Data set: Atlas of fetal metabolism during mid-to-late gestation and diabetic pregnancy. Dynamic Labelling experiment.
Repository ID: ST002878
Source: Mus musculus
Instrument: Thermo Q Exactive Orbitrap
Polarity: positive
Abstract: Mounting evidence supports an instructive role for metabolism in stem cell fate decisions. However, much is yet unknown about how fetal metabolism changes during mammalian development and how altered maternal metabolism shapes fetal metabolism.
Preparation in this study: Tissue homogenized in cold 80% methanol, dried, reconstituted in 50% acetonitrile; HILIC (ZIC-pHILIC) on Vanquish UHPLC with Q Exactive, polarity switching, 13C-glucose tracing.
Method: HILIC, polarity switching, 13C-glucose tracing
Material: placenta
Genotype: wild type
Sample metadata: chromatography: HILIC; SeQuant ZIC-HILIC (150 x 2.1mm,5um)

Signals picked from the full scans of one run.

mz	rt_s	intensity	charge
315.2261	241	2.7e4	-
601.3311	241	1.7e4	-
202.0703	241	1.2e4	-
88.0759	244	8.3e4	-
148.0599	244	7.3e4	-
229.1536	244	5.9e4	-
141.1129	244	2.5e4	-
181.0087	244	2.3e4	-
115.0501	244	1.1e4	-
122.0810	244	9.7e3	-
144.9270	247	7.4e4	-
295.0648	247	6.2e4	-
106.0499	247	5.7e4	-
189.0864	247	5.4e4	-
133.0310	247	2.7e4	-
119.0350	247	2.4e4	-
129.0655	247	2.3e4	-
110.0348	247	2.1e4	-
246.1324	247	1.9e4	-
99.0441	247	1.5e4	-
268.1391	250	5.0e4	-
162.0825	250	4.7e4	-
221.0912	250	3.3e4	-
172.0596	250	3.2e4	-
212.1048	250	3.2e4	-
171.0759	250	2.9e4	-
147.0759	250	2.9e4	-
786.1590	250	2.1e4	-
152.0468	250	2.0e4	-
176.9990	250	2.0e4	-
148.0964	250	1.6e4	-
88.0395	250	1.4e4	-
146.0593	254	7.5e4	-
213.1223	254	3.6e4	-
216.0574	254	3.6e4	-
163.0860	254	2.9e4	-
163.0728	254	2.8e4	-
133.0984	254	2.4e4	-
160.0242	254	2.2e4	-
252.0472	254	2.0e4	-
174.0544	254	2.0e4	-
139.0496	257	6.2e4	-
174.1119	257	5.4e4	-
157.0603	257	4.5e4	-
144.1207	257	3.9e4	-
253.0546	257	2.6e4	-
445.1626	257	2.4e4	-
144.0921	261	7.7e4	-
287.1951	261	5.1e4	-
84.0804	261	4.8e4	-
256.0956	261	4.1e4	-
233.0409	261	2.4e4	-
98.0965	261	2.2e4	-
102.0539	264	6.1e4	-
100.1110	264	4.5e4	-
130.0857	267	7.6e4	-
178.1220	270	6.3e4	-
205.1183	273	8.2e4	-
85.0253	273	5.1e4	-
179.0040	276	8.5e4	-
176.0910	288	8.0e4	-
118.0627	288	7.9e4	-
245.1850	304	4.5e4	-
307.0425	304	3.6e4	-
174.1119	304	3.3e4	-
88.0760	307	8.6e4	-
155.0421	307	6.8e4	-
186.1118	307	6.7e4	-
136.0212	307	3.5e4	-
244.0782	307	3.2e4	-
400.2420	307	1.6e4	-
204.0860	310	7.6e4	1
275.1589	310	6.3e4	-
217.0675	310	4.6e4	-
186.0754	310	4.4e4	-
144.9817	310	3.6e4	-
178.0856	310	3.0e4	-
266.0735	310	2.7e4	-
112.1156	310	2.7e4	-
190.1067	310	2.2e4	-
163.1322	310	2.1e4	-
126.1021	310	1.9e4	-
183.0428	310	1.8e4	-
218.0155	310	1.5e4	-
353.2051	310	1.4e4	-
219.0967	310	8.9e3	-
283.1637	310	8.3e3	-
146.1648	310	7.0e3	-
339.9531	310	6.8e3	-
101.0598	310	6.0e3	-
173.1164	310	5.6e3	-
233.0413	314	7.6e4	-
239.1379	314	6.6e4	-
260.0519	314	5.5e4	-
276.1945	314	4.9e4	1
84.9115	314	3.9e4	-
109.0761	314	3.6e4	-
313.1418	314	3.1e4	-
213.0936	314	2.6e4	-
171.0893	314	2.4e4	-
222.0963	314	2.2e4	-
162.0495	314	2.2e4	-
267.0576	314	2.1e4	-
141.1130	314	2.0e4	-
168.0649	314	1.8e4	-
194.1168	314	1.7e4	-
126.0215	314	1.7e4	-
126.0547	314	1.4e4	-
125.0707	314	1.3e4	-
194.1015	314	1.3e4	-
272.0784	314	1.2e4	-
152.0469	314	1.1e4	-
150.0261	314	1.1e4	-
179.1254	314	1.0e4	-
139.1225	314	8.7e3	-
228.1222	314	8.6e3	-
187.1258	314	8.4e3	-
104.0736	314	8.4e3	-
192.0737	314	8.3e3	-
151.0961	314	7.9e3	-
237.1951	314	7.0e3	-
139.0748	314	6.8e3	-
94.0653	314	6.2e3	-
351.1296	314	6.1e3	-
244.0918	317	6.5e4	-
251.0533	317	5.3e4	-
95.0605	317	3.1e4	-
365.2053	317	3.1e4	-
283.0313	317	1.9e4	-
112.0869	317	1.7e4	-
292.1739	317	1.6e4	-
193.1328	317	1.5e4	-
178.0235	317	1.4e4	-
193.9975	317	1.2e4	-
245.1597	317	1.2e4	-
279.1577	317	9.6e3	-
360.1531	317	9.5e3	-
391.2819	317	8.1e3	-
177.0751	317	6.8e3	-
218.1013	317	6.7e3	-
142.1221	317	6.5e3	-
169.0852	317	4.8e3	-
126.0659	320	5.3e4	-
786.1609	320	5.1e4	-
204.1331	320	4.6e4	-
212.0842	320	3.4e4	-
180.1012	320	2.3e4	-
245.0757	320	2.0e4	-
258.1074	320	1.9e4	-
209.0549	320	1.7e4	-
86.9089	320	1.5e4	-
302.1585	320	1.4e4	-
132.0652	320	1.0e4	-
243.9798	320	9.1e3	-
216.8670	320	9.0e3	-
298.8120	320	7.1e3	-
116.1066	320	7.0e3	-
187.1070	320	6.2e3	-
117.0545	320	5.0e3	-
253.0509	320	5.0e3	-
112.0990	320	4.7e3	-
198.9220	320	4.7e3	-
140.1066	320	4.4e3	-
146.1170	324	6.0e4	-
162.8990	324	4.0e4	-
338.3399	324	2.3e4	-
144.1378	324	1.4e4	-
138.9189	324	1.4e4	-
156.0762	324	1.4e4	-
159.1122	324	7.6e3	-
230.2468	324	7.5e3	-
158.8430	324	7.4e3	-
84.0447	324	6.6e3	-
384.2191	324	6.5e3	-
260.1955	324	5.8e3	-
117.0657	324	5.8e3	-
192.1013	324	5.3e3	-
226.1793	324	5.1e3	-
78.9560	327	3.7e4	-
178.8728	327	3.3e4	-
279.0995	327	2.1e4	-
174.0381	327	1.9e4	-
200.1209	327	1.3e4	-
198.1230	327	1.2e4	-
123.0802	327	1.0e4	-
112.1175	327	9.9e3	-
280.2621	327	8.5e3	-
186.2210	327	8.4e3	-
422.1744	327	6.3e3	-
123.0274	327	6.0e3	-
290.1584	330	7.8e4	-
278.0636	330	4.6e4	-
84.0811	330	3.9e4	-
204.0275	330	3.3e4	-
196.0961	330	3.1e4	-
273.0470	330	2.8e4	-
91.0545	330	2.6e4	-
113.1091	330	1.7e4	-
226.0441	330	1.6e4	-
188.0535	330	1.5e4	-
